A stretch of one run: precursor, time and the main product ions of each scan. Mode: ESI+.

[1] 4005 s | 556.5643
219.2332 ... 1
263.2006 ... 3
326.9577 ... 5
333.2555 ... 5
422.1833 ... 1
429.4526 ... 1
488.3081 ... 2
499.2377 ... 3
512.2158 ... 1
538.6010 ... 8
539.6849 ... 3
556.5569 ... 100

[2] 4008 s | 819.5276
184.0584 ... 5
322.0602 ... 16
361.3504 ... 4
371.1317 ... 6
463.4985 ... 100
479.3974 ... 4
519.5753 ... 4
563.8711 ... 3
634.6965 ... 10
678.7323 ... 7
747.8802 ... 9
776.7766 ... 4
802.2947 ... 46
802.9479 ... 5

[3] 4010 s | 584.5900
259.1176 ... 16
340.1733 ... 30
447.7465 ... 14
473.6831 ... 20
476.1569 ... 33
502.6947 ... 31
505.4318 ... 21
523.9404 ... 14
529.3918 ... 18
539.6287 ... 31
549.1907 ... 25
567.7905 ... 79
568.6901 ... 100
569.4507 ... 30

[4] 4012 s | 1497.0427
625.5903 ... 37
647.5188 ... 21
871.4139 ... 92
872.6074 ... 85
873.6554 ... 29
874.6287 ... 31
879.4388 ... 17
895.5839 ... 17
896.3949 ... 16
897.6577 ... 28
898.7577 ... 29
899.5858 ... 65
900.6252 ... 100
922.6171 ... 45

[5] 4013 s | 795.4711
264.3094 ... 81
285.1915 ... 9
603.8055 ... 9
614.4691 ... 8
615.8153 ... 100
633.0304 ... 39
633.7960 ... 12
654.4893 ... 9
683.6134 ... 21
701.7576 ... 14
739.5156 ... 17
777.2196 ... 25
777.8265 ... 37
778.9312 ... 26

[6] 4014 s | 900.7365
184.0831 ... 14
274.9786 ... 12
339.3103 ... 6
619.1332 ... 10
625.5742 ... 16
626.5729 ... 100
627.6435 ... 64
660.2200 ... 7
746.0796 ... 6
826.9650 ... 7
872.0701 ... 15
879.4524 ... 6
883.4553 ... 9
891.4271 ... 9

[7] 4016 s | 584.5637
117.0907 ... 12
171.1374 ... 100
185.1528 ... 17
199.1683 ... 4
397.4035 ... 13
423.4185 ... 4
437.4326 ... 11
451.4492 ... 56

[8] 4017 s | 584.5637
183.8956 ... 26
345.4100 ... 22
431.3073 ... 18
509.5919 ... 46
512.3120 ... 19
516.5129 ... 14
521.4182 ... 27
539.5515 ... 100
542.6021 ... 18
543.4787 ... 27
555.1183 ... 40
565.7090 ... 82
566.7413 ... 50
567.7416 ... 51

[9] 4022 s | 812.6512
184.1008 ... 16
619.8771 ... 25
627.7001 ... 28
628.6983 ... 16
630.7626 ... 27
632.0197 ... 45
632.8778 ... 100
649.6643 ... 16
650.7811 ... 71
714.6981 ... 21
753.6989 ... 14
769.6061 ... 23
794.8510 ... 58
796.3103 ... 22

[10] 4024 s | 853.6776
307.3253 ... 21
492.7733 ... 25
543.4754 ... 24
563.7268 ... 22
569.6321 ... 21
579.6534 ... 52
767.5964 ... 22
781.8962 ... 81
795.9031 ... 28
797.6431 ... 13
810.6575 ... 32
834.9456 ... 14
835.8997 ... 100
836.8901 ... 24

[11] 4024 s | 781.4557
189.0721 ... 21
197.0083 ... 23
335.1989 ... 33
539.5344 ... 21
602.0930 ... 65
603.7029 ... 37
618.7090 ... 34
619.6863 ... 61
701.8798 ... 26
717.6217 ... 33
739.1083 ... 40
745.7238 ... 22
763.8013 ... 100
764.8907 ... 32

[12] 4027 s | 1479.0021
95.0855 ... 7
97.1013 ... 4
109.1009 ... 4
121.1009 ... 4
135.1165 ... 5
256.9580 ... 12
265.2519 ... 7
274.9686 ... 100
275.9728 ... 4
601.5150 ... 9
602.5213 ... 11
603.5326 ... 46
604.5366 ... 11
605.5406 ... 4

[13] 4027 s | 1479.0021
601.5629 ... 12
602.6005 ... 12
603.5845 ... 37
604.5906 ... 13
851.5801 ... 7
852.5710 ... 7
859.6316 ... 5
875.5990 ... 31
876.5736 ... 38
877.5726 ... 100
878.5684 ... 43
879.5566 ... 13
901.5930 ... 8
902.5815 ... 11

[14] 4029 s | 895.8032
469.6961 ... 31
497.3788 ... 43
568.5434 ... 56
609.8646 ... 31
621.5758 ... 76
630.5308 ... 32
812.8055 ... 51
825.5132 ... 36
836.6022 ... 82
839.6646 ... 46
867.9553 ... 42
877.0221 ... 36
878.1575 ... 100
878.8529 ... 93

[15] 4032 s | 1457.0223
577.5642 ... 40
604.6726 ... 43
605.7061 ... 38
834.3151 ... 41
851.9189 ... 36
852.6510 ... 59
853.6254 ... 85
854.7357 ... 53
878.5243 ... 93
879.6006 ... 85
880.6467 ... 100
881.6649 ... 55
1398.2560 ... 31
1440.3444 ... 65

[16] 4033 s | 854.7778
257.2523 ... 13
424.4987 ... 8
504.5395 ... 10
507.5696 ... 11
531.4517 ... 9
587.2406 ... 9
757.4557 ... 6
780.5521 ... 7
810.0670 ... 11
819.6957 ... 12
820.9260 ... 7
823.4711 ... 10
837.8643 ... 100
838.6857 ... 18

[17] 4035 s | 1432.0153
526.4117 ... 30
576.5276 ... 25
577.7720 ... 18
683.6901 ... 35
796.7404 ... 37
826.9479 ... 27
853.6083 ... 100
855.3992 ... 42
933.0269 ... 29
1103.9062 ... 20
1133.5129 ... 20
1140.7963 ... 30
1387.2354 ... 51
1389.1387 ... 49

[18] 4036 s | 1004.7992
311.1586 ... 23
493.7728 ... 18
666.0348 ... 47
681.7710 ... 15
695.3724 ... 15
740.6908 ... 13
748.6575 ... 13
793.8529 ... 19
904.9576 ... 15
947.1820 ... 26
948.0967 ... 39
949.9913 ... 34
986.1858 ... 100
986.9633 ... 63

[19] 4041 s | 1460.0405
826.4161 ... 52
832.7146 ... 34
833.5403 ... 38
837.1010 ... 47
848.8569 ... 39
863.5673 ... 38
871.6072 ... 35
885.6443 ... 42
896.8774 ... 35
899.6277 ... 47
909.3600 ... 42
925.4512 ... 36
1155.2397 ... 45
1442.3452 ... 100

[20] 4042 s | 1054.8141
232.9946 ... 15
389.0102 ... 17
551.4059 ... 11
571.7039 ... 11
768.7388 ... 48
850.2184 ... 12
871.8177 ... 59
919.4294 ... 16
971.9529 ... 14
992.6729 ... 13
995.9663 ... 100
1036.2468 ... 39
1037.1299 ... 68
1037.9877 ... 64

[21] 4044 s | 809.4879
340.0441 ... 18
417.4041 ... 46
418.0163 ... 5
435.4746 ... 100
750.6172 ... 4
791.6229 ... 11
792.5472 ... 39

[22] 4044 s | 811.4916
184.0802 ... 55
340.0256 ... 12
342.0631 ... 10
417.5133 ... 40
435.4847 ... 100
436.4676 ... 53
437.5233 ... 79
631.7745 ... 15
649.7244 ... 9
713.5360 ... 32
751.7310 ... 28
752.7156 ... 47
792.9316 ... 9
794.3916 ... 77

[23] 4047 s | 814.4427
95.0847 ... 7
96.9057 ... 6
120.9654 ... 13
124.0195 ... 5
164.0076 ... 15
166.1418 ... 5
184.0729 ... 100
208.0001 ... 6
423.3825 ... 13
651.5270 ... 12
673.5160 ... 35
809.4638 ... 7
814.4434 ... 94

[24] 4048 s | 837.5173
184.1157 ... 16
373.9710 ... 5
508.4723 ... 5
535.5475 ... 5
651.6290 ... 4
652.7708 ... 10
653.5981 ... 100
658.8459 ... 7
761.4912 ... 32
774.2725 ... 4
779.3585 ... 12
791.6512 ... 47
802.5385 ... 5
820.9088 ... 11

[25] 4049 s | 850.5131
303.3367 ... 22
536.7598 ... 36
576.6890 ... 42
577.7738 ... 11
612.5592 ... 16
649.9465 ... 16
698.0352 ... 20
703.8151 ... 45
766.3120 ... 46
780.8594 ... 38
817.7191 ... 30
832.0248 ... 100

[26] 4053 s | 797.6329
95.0854 ... 3
109.1010 ... 4
123.1164 ... 3
135.1165 ... 2
149.1320 ... 3
197.0804 ... 70
198.0838 ... 32
199.0856 ... 6
765.6066 ... 2
766.6154 ... 4
797.6334 ... 100

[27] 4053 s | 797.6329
197.0728 ... 100
198.0658 ... 79
524.5327 ... 29
577.5866 ... 24
601.6753 ... 43
613.5466 ... 39
617.7830 ... 38
656.7922 ... 33
699.6813 ... 24
701.7336 ... 26
727.7595 ... 28
765.6967 ... 89
766.5599 ... 31
779.7227 ... 44

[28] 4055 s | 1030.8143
465.7511 ... 33
561.9540 ... 21
669.9290 ... 22
692.5421 ... 30
764.7830 ... 23
779.5850 ... 24
911.0267 ... 25
968.7916 ... 16
970.8701 ... 100
996.8002 ... 21
1000.7450 ... 18
1011.8982 ... 94
1013.1178 ... 80
1014.1190 ... 20

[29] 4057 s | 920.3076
149.0446 ... 59
167.0549 ... 18
209.0108 ... 4
221.0839 ... 100
225.0424 ... 83
227.0221 ... 5
239.0943 ... 53
281.0507 ... 28
295.1023 ... 28
299.0611 ... 44
313.1124 ... 4
355.0689 ... 11
359.0291 ... 3
369.1204 ... 9

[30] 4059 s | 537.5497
169.2105 ... 16
197.0642 ... 18
206.2237 ... 37
223.2732 ... 37
225.2737 ... 29
398.3677 ... 24
453.1198 ... 26
458.4415 ... 29
462.5473 ... 25
465.4894 ... 100
481.2595 ... 23
482.6724 ... 42
493.3987 ... 25
519.3508 ... 35

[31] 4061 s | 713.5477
197.0686 ... 100
411.3992 ... 13
439.5223 ... 12
440.4737 ... 14
468.5725 ... 10
496.5502 ... 10
503.5500 ... 14
515.6019 ... 15
517.5959 ... 16
529.5966 ... 9
552.5936 ... 19
681.6237 ... 22
695.8954 ... 53
696.7869 ... 21

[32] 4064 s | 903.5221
902.6196 ... 100
903.5884 ... 72

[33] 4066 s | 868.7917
280.1848 ... 47
321.1702 ... 28
406.4568 ... 50
449.3473 ... 27
529.3840 ... 50
577.6236 ... 33
623.8406 ... 100
662.8879 ... 75
806.7449 ... 39
809.6360 ... 54
831.5614 ... 31
850.9299 ... 73
852.0059 ... 22
856.6680 ... 29

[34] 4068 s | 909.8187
312.1976 ... 40
460.3976 ... 35
533.5022 ... 21
604.5662 ... 19
657.5302 ... 26
717.5177 ... 39
784.0186 ... 29
795.8496 ... 20
851.1079 ... 54
867.6298 ... 28
880.6570 ... 25
890.9343 ... 58
891.8947 ... 100
892.7303 ... 24

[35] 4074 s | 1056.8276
444.3521 ... 25
692.4811 ... 18
744.9711 ... 23
784.6079 ... 39
792.8962 ... 100
874.0312 ... 24
915.8849 ... 31
995.2750 ... 19
997.0189 ... 36
997.7921 ... 86
1015.2102 ... 18
1023.8013 ... 25
1038.6184 ... 78
1039.2908 ... 37

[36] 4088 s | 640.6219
255.2053 ... 4
283.3257 ... 11
311.2661 ... 6
399.3811 ... 5
423.4492 ... 6
535.6230 ... 5
553.4617 ... 5
564.6697 ... 7
580.4890 ... 4
604.6255 ... 8
622.7122 ... 96
623.6228 ... 19
624.6121 ... 8
640.6194 ... 100

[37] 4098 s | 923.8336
341.3746 ... 8
618.9563 ... 11
627.5452 ... 9
649.6207 ... 100
650.5938 ... 27
689.5774 ... 10
799.8571 ... 14
860.9575 ... 8
866.1362 ... 11
877.6976 ... 8
878.9215 ... 8
905.0098 ... 9
905.8439 ... 25
906.7487 ... 20

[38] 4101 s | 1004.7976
373.2377 ... 23
443.3927 ... 38
579.7167 ... 21
580.6660 ... 20
863.6235 ... 21
943.8455 ... 29
944.7042 ... 55
966.1036 ... 20
967.8247 ... 44
972.9768 ... 33
986.1854 ... 100
987.1188 ... 20
995.0524 ... 40
997.9473 ... 20

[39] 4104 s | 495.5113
243.2237 ... 11
257.2682 ... 14
271.2656 ... 11
285.3185 ... 13
313.2883 ... 14
327.3687 ... 13
341.3493 ... 15
355.4206 ... 14
369.4332 ... 18
383.3653 ... 18
397.4825 ... 10
423.4114 ... 8
439.3281 ... 100
440.2003 ... 27

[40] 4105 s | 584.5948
133.0649 ... 5
133.0686 ... 5
133.1527 ... 5
177.0112 ... 5
189.1241 ... 6
214.2019 ... 6
220.0879 ... 100
243.8790 ... 7
309.3207 ... 7
387.0838 ... 5
389.8693 ... 7
432.4552 ... 36
452.2143 ... 6
575.2083 ... 6

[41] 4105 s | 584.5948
215.0252 ... 21
289.0401 ... 19
299.2520 ... 27
440.5179 ... 41
473.5224 ... 21
486.4019 ... 49
502.0333 ... 47
526.9503 ... 22
539.5474 ... 41
547.3623 ... 60
548.5314 ... 27
556.6191 ... 37
566.4481 ... 100
567.7408 ... 95

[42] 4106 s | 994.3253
149.0446 ... 65
167.0549 ... 21
221.0837 ... 100
222.0842 ... 19
225.0424 ... 94
226.0426 ... 20
239.0942 ... 51
240.0946 ... 12
281.0501 ... 29
282.0505 ... 11
295.1024 ... 19
299.0608 ... 43
300.0609 ... 16
355.0697 ... 11

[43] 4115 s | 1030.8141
264.3191 ... 17
612.7463 ... 27
630.7721 ... 7
846.8123 ... 17
847.9812 ... 4
969.8313 ... 10
970.8792 ... 100
971.9862 ... 5
1011.8667 ... 3

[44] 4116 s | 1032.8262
264.2268 ... 76
265.2728 ... 30
282.3156 ... 10
612.7131 ... 74
613.6881 ... 100
614.7428 ... 59
615.7249 ... 27
630.6292 ... 20
631.7408 ... 38
632.7438 ... 13
729.5038 ... 12
848.8892 ... 12
972.9006 ... 45
1014.1755 ... 18

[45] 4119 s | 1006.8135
264.3268 ... 96
549.6018 ... 26
558.7278 ... 69
559.6934 ... 23
587.7072 ... 100
588.7621 ... 33
605.7633 ... 26
768.8840 ... 22
823.9015 ... 28
961.0753 ... 31
969.9259 ... 26
971.1611 ... 35
988.1836 ... 42
989.0393 ... 78

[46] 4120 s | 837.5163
340.0584 ... 17
341.0778 ... 4
445.5037 ... 11
446.5164 ... 44
463.4864 ... 28
464.5254 ... 100
651.8315 ... 4
653.6115 ... 35
761.6893 ... 8
779.6410 ... 4
791.7262 ... 19
803.6075 ... 3
820.5868 ... 11
821.6101 ... 33

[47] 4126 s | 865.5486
197.0323 ... 27
261.1152 ... 25
393.3812 ... 73
495.4060 ... 42
559.2252 ... 58
608.6909 ... 32
612.6426 ... 23
646.6201 ... 40
671.7399 ... 22
686.6244 ... 41
828.8442 ... 100
829.8612 ... 39
846.6064 ... 53
847.8964 ... 41

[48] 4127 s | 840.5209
184.1364 ... 10
446.5053 ... 38
463.5410 ... 26
464.5293 ... 70
465.5090 ... 14
483.6535 ... 11
575.2273 ... 8
654.8356 ... 8
655.7311 ... 100
779.9041 ... 9
793.6980 ... 9
803.0707 ... 12
822.9651 ... 25
823.6145 ... 28

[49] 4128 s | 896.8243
275.0042 ... 24
293.2378 ... 16
383.2581 ... 19
491.5511 ... 21
558.7734 ... 14
623.5310 ... 38
628.2188 ... 17
713.5446 ... 29
786.9078 ... 30
811.5243 ... 35
863.7679 ... 19
878.3315 ... 100
879.0670 ... 36
880.0519 ... 81

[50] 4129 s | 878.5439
205.0804 ... 6
275.0120 ... 13
467.4648 ... 8
602.5892 ... 6
603.6310 ... 16
604.6427 ... 100
622.5858 ... 7
734.6385 ... 11
752.0167 ... 5
789.7000 ... 9
842.0588 ... 10
846.4985 ... 8
859.8633 ... 9
862.4365 ... 5

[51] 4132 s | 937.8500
623.6232 ... 22
654.4967 ... 25
656.6343 ... 26
685.5073 ... 23
739.8982 ... 15
854.8025 ... 15
900.4933 ... 20
903.0562 ... 20
907.9082 ... 16
919.0800 ... 54
919.9827 ... 100
921.1783 ... 19
929.0083 ... 22
936.2980 ... 22

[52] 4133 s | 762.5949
184.0164 ... 100
185.0678 ... 10

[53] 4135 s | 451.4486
359.4012 ... 6
377.3970 ... 15
379.3935 ... 8
395.7011 ... 3
397.3907 ... 100
451.4472 ... 54

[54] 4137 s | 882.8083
456.3902 ... 26
478.5711 ... 33
622.5671 ... 24
628.9900 ... 28
697.5696 ... 26
741.6322 ... 25
798.1534 ... 29
798.8945 ... 29
823.9932 ... 23
851.8325 ... 33
854.3202 ... 25
864.9648 ... 100
865.8958 ... 56
874.0806 ... 28

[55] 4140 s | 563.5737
471.5380 ... 5
489.5636 ... 27
509.5448 ... 100

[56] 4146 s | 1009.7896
124.9997 ... 8
184.0727 ... 100
185.0765 ... 21
186.0772 ... 11

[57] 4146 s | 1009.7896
311.3061 ... 12
770.9067 ... 25
903.1998 ... 15
924.9969 ... 16
946.2373 ... 23
947.6134 ... 29
948.8754 ... 23
950.0950 ... 15
951.0730 ... 19
973.1012 ... 15
974.4086 ... 13
991.1648 ... 100
991.9996 ... 47
993.2358 ... 20

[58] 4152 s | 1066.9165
479.7239 ... 11
607.6750 ... 17
666.6708 ... 14
695.6345 ... 11
827.6206 ... 13
904.3834 ... 11
925.9116 ... 28
992.0266 ... 16
992.9751 ... 14
1005.2596 ... 35
1007.9572 ... 26
1030.9497 ... 11
1048.6270 ... 40
1049.2904 ... 100

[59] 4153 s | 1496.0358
625.6530 ... 25
871.4945 ... 94
872.5839 ... 63
873.5872 ... 38
875.5048 ... 31
881.6984 ... 24
893.5889 ... 40
896.0402 ... 21
897.5940 ... 50
899.6173 ... 100
900.6376 ... 51
903.5127 ... 29
921.5438 ... 61
922.4581 ... 23

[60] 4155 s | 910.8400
267.0925 ... 14
372.4162 ... 12
444.4604 ... 21
451.3801 ... 11
511.6109 ... 12
530.3806 ... 12
650.6385 ... 24
655.5663 ... 16
657.3015 ... 23
737.7113 ... 15
743.4733 ... 20
862.6439 ... 11
892.5063 ... 100
894.0248 ... 24

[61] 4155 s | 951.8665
95.0854 ... 61
109.1011 ... 60
123.1164 ... 42
133.1019 ... 41
162.9413 ... 30
184.0729 ... 60
221.7960 ... 40
267.1141 ... 32
281.2724 ... 31
311.2365 ... 100
622.4786 ... 46
623.4974 ... 46
647.4883 ... 39
720.2889 ... 30

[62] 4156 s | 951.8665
621.5767 ... 79
622.5871 ... 100
623.6177 ... 58
625.5090 ... 27
643.5778 ... 22
645.5814 ... 25
646.5989 ... 71
647.6309 ... 43
694.5859 ... 50
695.5753 ... 60
866.9171 ... 21
932.9799 ... 29
934.0419 ... 64
934.9480 ... 41

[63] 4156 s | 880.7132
95.0858 ... 4
184.0726 ... 9
194.0505 ... 4
197.0795 ... 7
278.9400 ... 8
465.2352 ... 9
509.2029 ... 15
622.0773 ... 4
679.8189 ... 3
706.6273 ... 3
793.4740 ... 100

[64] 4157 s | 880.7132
595.4205 ... 11
624.7584 ... 9
629.0568 ... 5
776.2219 ... 16
777.0720 ... 8
793.6509 ... 100
797.2031 ... 6
821.5984 ... 7
822.8981 ... 11
832.9576 ... 9
862.1213 ... 30
863.1045 ... 36
863.9542 ... 6
865.3013 ... 30

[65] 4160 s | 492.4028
149.0195 ... 47
169.0686 ... 16
277.1680 ... 58
457.4656 ... 51
464.4825 ... 34
473.6514 ... 20
474.5202 ... 100
481.2017 ... 67

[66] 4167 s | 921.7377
311.2615 ... 5
437.4092 ... 5
451.5259 ... 4
479.4807 ... 6
480.4350 ... 7
493.6772 ... 4
575.6592 ... 80
576.5463 ... 100
602.6282 ... 10
622.6547 ... 16
649.7101 ... 6
650.6560 ... 20
836.5051 ... 6
904.8231 ... 68

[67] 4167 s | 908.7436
283.1297 ... 47
311.1967 ... 37
312.3878 ... 21
551.7435 ... 21
652.5692 ... 27
705.0070 ... 23
717.7578 ... 30
821.6378 ... 19
881.4205 ... 33
882.1376 ... 49
889.9894 ... 45
890.9497 ... 100
892.0322 ... 93
899.2301 ... 23

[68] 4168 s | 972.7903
626.6117 ... 100
627.6878 ... 61
954.0116 ... 61
955.0363 ... 70
956.0138 ... 60

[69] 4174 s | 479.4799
389.4721 ... 4
405.4636 ... 18
425.4932 ... 100
426.4864 ... 5

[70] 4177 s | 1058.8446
264.1711 ... 60
429.5019 ... 4
600.6680 ... 4
612.6486 ... 100
614.6881 ... 28
630.6733 ... 30
710.7957 ... 6
925.8776 ... 22
1041.0275 ... 7

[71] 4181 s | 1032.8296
264.2202 ... 65
368.4467 ... 5
586.5976 ... 31
587.5043 ... 3
588.7058 ... 4
602.7213 ... 5
604.7846 ... 7
614.6726 ... 100
616.6910 ... 15
632.6775 ... 22
682.6978 ... 6
972.7604 ... 9
1014.0031 ... 6
1015.1204 ... 5

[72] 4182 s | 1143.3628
265.0805 ... 20
281.0792 ... 72
295.1164 ... 58
369.1655 ... 93
370.1990 ... 23
831.1401 ... 19
845.7253 ... 19
892.7046 ... 30
1011.8134 ... 22
1040.0304 ... 42
1084.9484 ... 38
1103.1519 ... 32
1126.1991 ... 100
1127.2523 ... 46

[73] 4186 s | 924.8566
597.6570 ... 11
598.6179 ... 5
599.5856 ... 4
621.5596 ... 100
622.5599 ... 41
645.5412 ... 9
646.5050 ... 4
669.5570 ... 44
670.5647 ... 20
908.0746 ... 5

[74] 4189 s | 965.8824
402.3660 ... 19
637.6759 ... 21
656.6592 ... 38
657.6645 ... 37
753.6403 ... 18
764.9297 ... 15
795.2189 ... 18
821.9272 ... 19
878.4747 ... 24
923.4155 ... 15
937.2975 ... 100
938.3566 ... 28
946.9694 ... 24
948.0863 ... 54

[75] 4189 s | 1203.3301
281.0836 ... 71
341.0949 ... 35
355.0574 ... 59
356.0969 ... 54
357.2079 ... 36
429.1354 ... 100
430.1635 ... 41
431.1370 ... 65
503.1141 ... 52
504.1546 ... 54
505.1356 ... 43
1171.1016 ... 34
1186.1577 ... 40
1187.3241 ... 47

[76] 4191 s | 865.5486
339.9824 ... 10
473.5491 ... 66
491.5675 ... 100
492.2863 ... 6
846.7588 ... 4
848.0854 ... 11
848.6986 ... 11

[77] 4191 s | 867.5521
340.0322 ... 14
342.0690 ... 14
473.5411 ... 51
474.5274 ... 31
491.5668 ... 90
492.6720 ... 71
493.6557 ... 96
684.5513 ... 13
782.7354 ... 100
807.8768 ... 17
808.5709 ... 19
849.0656 ... 21
849.8888 ... 26
850.7150 ... 42

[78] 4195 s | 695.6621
311.3859 ... 26
391.2643 ... 14
472.3050 ... 12
571.7216 ... 18
597.5455 ... 19
635.4545 ... 17
636.5970 ... 15
639.5828 ... 26
647.5223 ... 18
650.8729 ... 21
659.4949 ... 13
677.7302 ... 100
678.6802 ... 68
679.6974 ... 47

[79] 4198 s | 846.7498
591.1755 ... 4
593.5151 ... 3
594.3574 ... 8
595.4037 ... 5
636.4589 ... 4
651.1771 ... 4
720.5707 ... 4
732.5994 ... 7
734.8423 ... 5
777.8544 ... 3
818.8441 ... 5
821.0271 ... 4
827.8732 ... 6
846.7448 ... 100

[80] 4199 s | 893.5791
407.4579 ... 30
510.7224 ... 25
520.4467 ... 12
579.9342 ... 15
580.6224 ... 20
808.8811 ... 24
818.8473 ... 14
821.9740 ... 17
833.5619 ... 25
849.7573 ... 12
855.6580 ... 22
865.0034 ... 12
875.1877 ... 100
875.8999 ... 26

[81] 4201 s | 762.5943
183.9852 ... 100
184.9898 ... 8

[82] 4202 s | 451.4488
135.0677 ... 4
359.4390 ... 4
361.4208 ... 5
377.4389 ... 12
379.4303 ... 7
397.3888 ... 100
398.3526 ... 4
433.4058 ... 10
434.4363 ... 4

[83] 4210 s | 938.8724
472.7093 ... 13
526.2765 ... 13
630.6733 ... 20
631.6506 ... 25
655.5456 ... 22
656.5830 ... 19
665.5731 ... 16
669.3345 ... 17
684.2952 ... 15
749.6606 ... 15
879.8937 ... 13
908.1982 ... 13
920.0016 ... 29
921.0145 ... 100

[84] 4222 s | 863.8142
373.4404 ... 36
448.6523 ... 56
489.5320 ... 39
504.5186 ... 36
505.5309 ... 61
507.9097 ... 44
525.6044 ... 51
532.4678 ... 42
543.5509 ... 44
677.8888 ... 33
779.7751 ... 42
845.9291 ... 100
846.9388 ... 43
847.8419 ... 32

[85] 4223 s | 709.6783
608.4917 ... 5
649.5360 ... 3
651.9216 ... 4
664.4302 ... 100
665.4828 ... 5
691.6603 ... 15
692.5646 ... 9
709.6746 ... 25

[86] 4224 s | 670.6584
102.0134 ... 64
147.1408 ... 61
170.1177 ... 100
196.0265 ... 63
408.4555 ... 88
419.9529 ... 61
452.4552 ... 97
453.4527 ... 83
482.3741 ... 71
507.7998 ... 69
532.3771 ... 87
570.3353 ... 61
575.8657 ... 68
605.5491 ... 60

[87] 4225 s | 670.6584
385.3487 ... 32
439.4528 ... 19
452.4284 ... 45
453.5517 ... 35
481.5693 ... 21
539.3293 ... 14
572.3862 ... 16
582.4697 ... 16
592.8679 ... 16
611.6691 ... 17
634.8692 ... 20
652.1361 ... 29
652.8419 ... 100
653.8120 ... 76

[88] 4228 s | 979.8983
628.7228 ... 5
647.5845 ... 8
649.6936 ... 56
650.6725 ... 100
651.5817 ... 27
673.6663 ... 34
674.5728 ... 35
675.6662 ... 15
693.5940 ... 37
694.5333 ... 62
695.6350 ... 19

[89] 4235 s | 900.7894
287.2397 ... 4
288.2399 ... 4
577.6270 ... 33
578.6091 ... 99
579.5854 ... 85
599.6176 ... 4
600.5667 ... 12
601.6093 ... 12
625.6133 ... 4
626.6132 ... 14
627.6001 ... 17
865.8586 ... 7
882.9519 ... 18
883.8523 ... 100

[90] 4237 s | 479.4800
387.4749 ... 8
389.4112 ... 4
425.4526 ... 100
426.5227 ... 18
461.4585 ... 6

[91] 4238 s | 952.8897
625.6249 ... 6
627.6255 ... 4
649.5543 ... 100
669.5632 ... 50

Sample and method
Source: Mus musculus
Mass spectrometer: LTQ Orbitrap Velos
Study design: Lipidomics of C57BL/6J mouse cortex after infection with wild-type West Nile virus, an E218A mutant, or mock inoculation with PBS. Samples were collected at 1, 2, 4 and 6 days after infection with 5 mice per group.
Run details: extract: MPLEx chloroform/methanol, lipid phase; time: 4 days; method: LC-MS/MS lipidomics, positive mode, C18 150 mm; strain: C57BL/6J; treatment: West Nile virus E218A mutant; material: brain cortex
Project: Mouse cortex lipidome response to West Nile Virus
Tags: omics, lipidomics, WNV
